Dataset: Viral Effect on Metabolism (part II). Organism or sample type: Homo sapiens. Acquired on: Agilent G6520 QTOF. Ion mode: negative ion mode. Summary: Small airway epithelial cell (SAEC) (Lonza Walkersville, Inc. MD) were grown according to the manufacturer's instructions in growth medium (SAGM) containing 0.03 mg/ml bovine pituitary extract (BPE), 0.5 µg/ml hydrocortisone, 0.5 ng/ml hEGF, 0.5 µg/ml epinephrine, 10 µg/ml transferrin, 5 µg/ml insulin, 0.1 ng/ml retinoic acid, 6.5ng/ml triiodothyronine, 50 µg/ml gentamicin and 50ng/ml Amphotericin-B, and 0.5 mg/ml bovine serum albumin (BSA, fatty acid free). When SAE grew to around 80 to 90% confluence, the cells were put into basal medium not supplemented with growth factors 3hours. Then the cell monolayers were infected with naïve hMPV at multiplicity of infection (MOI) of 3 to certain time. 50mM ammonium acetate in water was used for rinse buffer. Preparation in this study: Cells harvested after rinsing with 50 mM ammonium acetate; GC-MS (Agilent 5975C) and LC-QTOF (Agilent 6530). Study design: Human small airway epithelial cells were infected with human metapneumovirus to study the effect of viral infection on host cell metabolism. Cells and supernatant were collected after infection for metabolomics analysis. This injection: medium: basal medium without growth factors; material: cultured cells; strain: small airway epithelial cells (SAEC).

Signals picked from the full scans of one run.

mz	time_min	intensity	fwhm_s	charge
547.211	8.89	2.1e3	38	-
188.045	8.89	1.7e3	41	-
199.804	8.91	1.5e3	91	-
195.810	8.93	2.4e3	89	-
452.148	8.93	1.4e3	11	-
457.148	8.94	1.3e3	36	-
262.061	8.94	1.2e3	47	-
394.159	8.96	1.8e3	45	-
335.071	8.96	1.1e3	24	-
321.089	8.96	9.8e2	9	-
494.968	8.98	1.0e3	63	-
275.048	8.99	1.6e3	30	-
518.184	8.99	1.4e3	37	-
1011.323	8.99	1.3e3	25	-
1091.264	8.99	1.1e3	11	-
775.226	9.01	2.1e3	34	-
202.053	9.03	3.1e3	57	-
411.052	9.03	2.0e3	34	1
452.153	9.03	1.4e3	32	-
997.351	9.04	1.4e3	36	-
192.034	9.04	1.4e3	19	-
590.253	9.04	1.3e3	34	-
594.961	9.04	1.1e3	36	-
832.187	9.04	9.9e2	60	-
774.228	9.06	2.7e3	31	1
479.184	9.06	1.3e3	28	-
1034.309	9.08	2.0e3	34	1
501.171	9.09	2.2e3	20	-
833.183	9.09	1.9e3	71	1
142.019	9.09	1.0e3	20	-
241.091	9.11	1.5e3	28	-
499.367	9.11	1.2e3	5	-
236.068	9.11	1.1e3	13	-
189.034	9.13	2.2e3	45	-
996.354	9.14	1.9e3	35	-
572.106	9.14	1.1e3	29	-
521.157	9.14	1.0e3	22	-
831.184	9.16	2.8e3	76	-
391.124	9.16	1.1e3	14	-
1091.265	9.16	1.0e3	57	-
330.979	9.21	1.3e3	35	-
316.064	9.23	1.0e3	24	-
214.039	9.24	2.0e3	12	-
180.996	9.24	1.7e3	15	-
501.170	9.26	2.2e3	20	-
311.168	9.26	1.0e3	55	-
364.116	9.28	1.7e3	31	-
254.079	9.28	1.0e3	20	-
472.100	9.29	2.8e3	39	-
161.995	9.29	1.5e3	19	-
192.033	9.29	1.4e3	16	-
675.225	9.29	1.2e3	32	-
881.020	9.31	1.1e3	13	-
185.992	9.33	1.3e3	12	-
236.066	9.34	1.5e3	31	-
415.147	9.34	1.5e3	41	-
891.140	9.34	1.4e3	68	-
674.222	9.36	3.1e3	38	-
631.059	9.36	2.3e3	72	-
214.035	9.36	1.9e3	14	-
280.982	9.36	1.8e3	55	-
474.110	9.36	1.4e3	29	-
318.045	9.36	1.1e3	31	-
544.963	9.36	1.0e3	53	-
530.060	9.38	1.5e3	34	-
734.190	9.38	9.9e2	35	-
134.895	9.39	3.1e3	105	-
957.970	9.39	3.0e3	106	-
532.064	9.39	1.1e3	31	-
908.054	9.39	1.1e3	256	-
185.995	9.41	1.6e3	14	-
889.143	9.41	1.4e3	70	-
732.182	9.41	1.3e3	38	-
241.090	9.41	1.2e3	34	-
113.035	9.43	1.8e3	61	-
956.975	9.43	1.8e3	100	-
322.080	9.43	1.1e3	6	-
248.044	9.44	2.2e3	42	-
275.048	9.44	1.0e3	7	-
265.027	9.44	9.9e2	24	-
115.024	9.46	1.5e3	24	-
411.970	9.46	1.2e3	19	-
318.041	9.48	1.7e3	23	-
114.021	9.48	1.3e3	75	-
335.068	9.48	1.2e3	21	-
413.108	9.48	9.8e2	8	-
192.035	9.49	1.3e3	13	-
112.985	9.49	1.0e3	84	-
388.822	9.49	1.0e3	39	-
390.821	9.49	1.0e3	35	-
152.883	9.51	1.7e3	38	-
474.121	9.53	1.2e3	19	-
618.085	9.53	1.1e3	35	-
162.839	9.54	3.0e3	76	-
316.062	9.54	1.1e3	18	-
164.835	9.56	1.1e3	79	-
487.278	9.56	1.0e3	27	-
744.971	9.56	1.0e3	45	-
130.045	9.56	1.0e3	31	-
253.070	9.58	1.8e3	7	-
687.020	9.58	1.5e3	52	-
486.896	9.58	1.3e3	48	-
746.975	9.58	1.2e3	47	-
322.075	9.58	1.0e3	11	-
474.920	9.59	1.2e3	6	-
748.974	9.59	1.0e3	45	-
160.842	9.61	3.0e3	76	-
819.207	9.61	2.1e3	63	1
211.068	9.61	1.4e3	32	-
470.252	9.61	1.2e3	60	-
947.100	9.61	1.2e3	54	-
94.925	9.63	3.0e3	42	-
150.886	9.63	1.6e3	44	-
209.076	9.64	2.8e3	33	-
629.061	9.64	2.7e3	71	-
214.046	9.64	2.3e3	18	-
676.044	9.64	1.3e3	41	-
674.046	9.66	2.9e3	45	-
248.041	9.66	2.2e3	18	-
1108.999	9.68	1.3e3	33	-
588.837	9.68	1.3e3	32	-
532.878	9.68	1.0e3	27	-
266.803	9.68	9.9e2	24	-
528.880	9.69	3.1e3	35	-
790.958	9.69	2.7e3	35	-
586.838	9.69	1.5e3	30	-
210.042	9.69	1.2e3	8	-
844.933	9.69	1.2e3	42	-
185.994	9.71	2.2e3	37	-
368.981	9.71	2.1e3	77	-
846.920	9.71	2.0e3	33	-
526.884	9.71	1.9e3	35	-
848.917	9.71	1.6e3	33	-
474.924	9.71	1.2e3	17	-
677.044	9.71	1.2e3	13	-
936.124	9.71	1.1e3	30	-
412.200	9.71	1.1e3	13	-
428.938	9.73	1.4e3	53	-
677.039	9.73	1.0e3	37	-
530.878	9.74	1.8e3	35	-
268.800	9.74	1.7e3	34	-
426.939	9.74	1.5e3	54	-
270.798	9.74	1.1e3	28	-
491.145	9.74	1.0e3	11	-
197.807	9.76	2.9e3	90	-
729.240	9.76	2.2e3	35	-
689.017	9.76	2.0e3	52	-
333.005	9.76	1.2e3	75	-
471.926	9.76	1.1e3	40	-
989.086	9.78	2.8e3	39	-
559.125	9.78	2.5e3	65	-
786.964	9.78	1.9e3	33	1
115.021	9.78	1.7e3	7	-
949.099	9.78	1.4e3	57	-
241.094	9.78	1.2e3	13	-
1166.959	9.78	1.1e3	35	-
1192.212	9.78	1.0e3	37	-
788.961	9.79	3.4e3	38	1
876.169	9.79	2.9e3	51	-
993.081	9.79	2.5e3	38	1
672.049	9.79	2.3e3	44	-
118.970	9.79	2.3e3	33	-
527.123	9.79	2.1e3	33	-
934.126	9.79	1.9e3	45	-
847.154	9.79	1.1e3	22	-
935.122	9.81	3.0e3	43	-
356.007	9.81	2.6e3	53	-
1049.043	9.81	2.2e3	37	1
529.118	9.81	1.9e3	26	-
909.381	9.81	1.8e3	52	-
992.086	9.81	1.3e3	33	-
1107.001	9.81	1.2e3	36	-
787.200	9.81	1.2e3	21	-
789.197	9.81	1.2e3	33	-
585.080	9.81	1.1e3	26	-
932.130	9.83	2.1e3	40	-
434.946	9.84	1.8e3	34	-
492.903	9.84	1.4e3	35	-
322.077	9.84	1.1e3	13	-
618.086	9.84	1.1e3	12	-
375.993	9.84	1.1e3	30	-
479.187	9.84	1.0e3	17	-
1191.210	9.86	2.2e3	41	-
1051.041	9.86	1.7e3	34	-
1047.044	9.86	1.4e3	35	-
731.236	9.86	1.2e3	20	-
587.073	9.86	1.2e3	26	-
330.977	9.86	1.1e3	14	-
904.878	9.86	1.0e3	29	-
990.093	9.86	1.0e3	8	-
931.363	9.88	1.6e3	44	-
115.023	9.88	1.4e3	9	-
447.181	9.88	1.3e3	27	-
734.998	9.88	1.2e3	37	-
792.956	9.88	1.1e3	35	-
1164.960	9.88	9.9e2	30	-
1193.206	9.89	3.0e3	43	1
877.165	9.89	2.9e3	50	-
152.938	9.89	1.4e3	46	-
490.905	9.89	1.2e3	39	-
146.982	9.91	3.0e3	38	-
435.005	9.91	1.1e3	11	-
141.125	9.91	9.8e2	32	-
379.048	9.93	2.1e3	35	-
1010.028	9.93	2.0e3	95	1
1136.250	9.93	1.7e3	44	1
605.997	9.93	1.3e3	368	-
378.983	9.93	1.2e3	38	-
522.279	9.93	1.2e3	15	-
432.947	9.94	2.4e3	30	-
231.062	9.94	2.1e3	30	-
174.106	9.94	1.8e3	50	-
695.025	9.94	1.8e3	17	-
253.073	9.94	1.3e3	12	-
446.073	9.94	1.3e3	50	-
286.104	9.94	1.2e3	40	-
459.050	9.96	1.6e3	29	-
460.969	9.96	1.5e3	22	-
416.981	9.96	1.2e3	11	-
752.985	9.96	1.1e3	20	-
910.385	9.96	1.0e3	48	-
516.933	9.96	1.0e3	21	-
458.974	9.98	2.4e3	14	-
407.063	9.98	2.1e3	25	-
305.021	9.98	1.9e3	21	-
693.026	9.98	1.9e3	18	-
335.062	9.98	1.7e3	11	-
721.051	9.98	1.3e3	14	-
233.000	9.98	1.3e3	16	-
148.983	9.98	1.2e3	41	-
235.179	9.98	1.0e3	29	-
388.821	9.98	1.0e3	11	-
409.061	9.98	9.9e2	15	-
399.032	9.99	3.0e3	19	-
193.008	9.99	1.8e3	15	-
1078.291	9.99	1.7e3	61	1
650.304	9.99	1.7e3	60	-
480.959	9.99	1.3e3	25	-
955.110	9.99	1.1e3	9	-
953.109	9.99	1.0e3	14	-
895.152	10.01	1.9e3	12	-
491.143	10.01	1.2e3	23	-
706.152	10.01	1.1e3	9	-
351.103	10.01	1.1e3	13	-
330.981	10.01	1.0e3	31	-
89.025	10.03	2.6e3	33	-
719.054	10.03	1.7e3	15	-
429.044	10.03	1.2e3	18	-
352.856	10.03	1.0e3	50	-
422.995	10.04	3.4e3	24	-
897.146	10.04	1.3e3	14	-
761.250	10.04	1.1e3	78	-
222.939	10.04	1.1e3	10	-
424.992	10.06	1.5e3	19	-
462.988	10.06	1.4e3	11	-
453.091	10.06	1.1e3	14	-
593.080	10.06	1.0e3	13	-
683.076	10.08	2.3e3	14	-
431.108	10.08	1.8e3	14	-
631.167	10.08	1.4e3	13	-
1181.255	10.08	1.4e3	27	-
483.016	10.08	1.3e3	11	-
559.120	10.08	1.1e3	12	-
387.046	10.08	1.0e3	8	-
255.106	10.09	2.6e3	47	-
401.020	10.09	2.2e3	21	-
1097.271	10.09	2.1e3	21	1
609.185	10.09	2.0e3	14	-
393.066	10.09	1.8e3	15	-
923.165	10.09	1.8e3	38	-
943.159	10.09	1.7e3	15	-
322.088	10.09	1.3e3	8	-
477.048	10.09	1.2e3	13	-
599.096	10.09	1.1e3	37	-
663.090	10.11	2.2e3	18	-
301.080	10.11	1.4e3	5	-
359.031	10.13	2.7e3	41	-
921.180	10.13	2.1e3	24	1
493.124	10.13	1.2e3	47	-
1021.332	10.13	1.1e3	99	-
528.961	10.13	1.0e3	12	-
705.059	10.14	1.6e3	18	-
518.185	10.16	1.5e3	10	-
715.245	10.18	1.3e3	36	-
462.997	10.18	1.3e3	12	-
426.067	10.18	1.0e3	7	-
241.217	10.19	1.8e3	142	-
178.057	10.19	1.4e3	62	-
352.853	10.19	1.0e3	11	-
663.080	10.21	2.4e3	36	-
322.084	10.21	1.9e3	28	-
587.085	10.21	1.1e3	20	-
455.166	10.23	2.2e3	40	-
799.226	10.23	1.0e3	30	-
345.010	10.24	2.0e3	18	-
839.232	10.24	1.9e3	6	-
387.033	10.24	1.3e3	7	-
661.169	10.26	3.2e3	19	-
435.123	10.26	2.6e3	44	1
1020.334	10.26	2.6e3	99	-
693.267	10.26	2.3e3	34	1
235.179	10.26	1.4e3	12	-
743.172	10.26	1.0e3	6	-
648.192	10.28	3.1e3	40	-
683.152	10.28	2.6e3	34	-
581.162	10.28	1.7e3	18	-
908.270	10.28	1.6e3	26	-
301.067	10.28	1.6e3	9	-
211.066	10.28	1.3e3	12	-
953.345	10.28	1.1e3	31	-
703.378	10.28	1.1e3	19	-
456.192	10.28	1.1e3	11	-
943.170	10.28	1.0e3	15	-
515.151	10.29	1.8e3	24	-
887.196	10.29	1.7e3	33	-
686.141	10.29	1.6e3	35	-
280.102	10.29	1.0e3	36	-
604.139	10.31	2.6e3	35	-
403.095	10.31	2.0e3	39	-
775.224	10.31	1.2e3	29	-
674.353	10.31	1.1e3	20	-
160.062	10.31	1.0e3	12	-
112.985	10.31	1.0e3	36	-
908.242	10.33	1.5e3	10	-
253.215	10.33	1.3e3	5	-
236.076	10.33	1.2e3	19	-
1040.317	10.34	3.6e3	30	1
760.252	10.34	3.1e3	104	1
865.215	10.34	2.7e3	32	-
839.243	10.34	2.0e3	21	-
565.104	10.34	1.5e3	32	-
417.069	10.34	1.4e3	41	-
921.195	10.34	1.2e3	6	-
732.409	10.34	1.0e3	17	-
205.061	10.34	1.0e3	17	-
335.067	10.36	2.9e3	41	-
879.188	10.36	1.6e3	37	-
286.102	10.36	1.2e3	27	-
1034.306	10.36	1.1e3	46	-
501.170	10.38	2.3e3	57	-
602.157	10.38	2.0e3	35	-
241.215	10.38	1.5e3	12	-
235.182	10.38	1.4e3	7	-
367.040	10.38	1.3e3	7	-
371.085	10.38	1.1e3	9	-
1168.279	10.38	1.1e3	6	-
467.149	10.38	1.0e3	30	-
269.246	10.38	9.9e2	31	-
241.091	10.39	1.7e3	42	-
281.098	10.39	1.7e3	22	-
945.204	10.39	1.6e3	26	-
479.182	10.39	1.5e3	44	-
390.117	10.39	1.4e3	47	-
387.027	10.39	1.3e3	12	-
172.005	10.39	1.3e3	29	-
441.033	10.39	1.1e3	35	-
789.116	10.39	1.1e3	27	-
692.159	10.39	1.1e3	32	-
535.127	10.41	2.9e3	38	-
707.114	10.41	2.7e3	30	-
543.135	10.41	2.3e3	38	-
670.177	10.41	2.0e3	36	-
1146.282	10.41	2.0e3	32	-
780.023	10.41	1.1e3	9	-
405.135	10.41	1.1e3	32	-
1139.268	10.41	1.0e3	23	-
967.179	10.43	1.2e3	7	-
439.049	10.43	1.2e3	25	-
743.178	10.43	1.1e3	15	-
747.419	10.43	9.9e2	13	-
767.143	10.44	1.9e3	30	-
795.206	10.44	1.9e3	33	-
909.178	10.44	1.2e3	34	-
886.201	10.46	2.6e3	33	-
861.235	10.46	1.9e3	33	-
211.062	10.46	1.3e3	51	-
1147.278	10.46	1.2e3	32	-
508.065	10.46	1.1e3	29	-
1055.287	10.46	1.0e3	31	-
627.116	10.48	2.1e3	35	-
729.103	10.48	1.6e3	36	-
901.169	10.48	1.3e3	35	-
249.030	10.48	1.1e3	10	-
1145.279	10.49	3.6e3	31	-
300.068	10.49	2.6e3	42	-
1167.260	10.49	2.3e3	31	-
619.111	10.49	1.5e3	34	-
382.070	10.49	1.3e3	43	-
1183.244	10.49	1.2e3	33	-
649.189	10.49	1.1e3	36	-
921.178	10.49	1.1e3	13	-
305.074	10.49	1.0e3	7	-
641.090	10.51	2.2e3	31	-
661.093	10.51	1.7e3	14	-
908.226	10.51	1.7e3	5	-
801.216	10.51	1.6e3	35	-
1189.243	10.51	1.2e3	31	-
866.459	10.51	1.2e3	42	-
662.352	10.51	1.1e3	53	-
1042.315	10.51	9.9e2	28	-
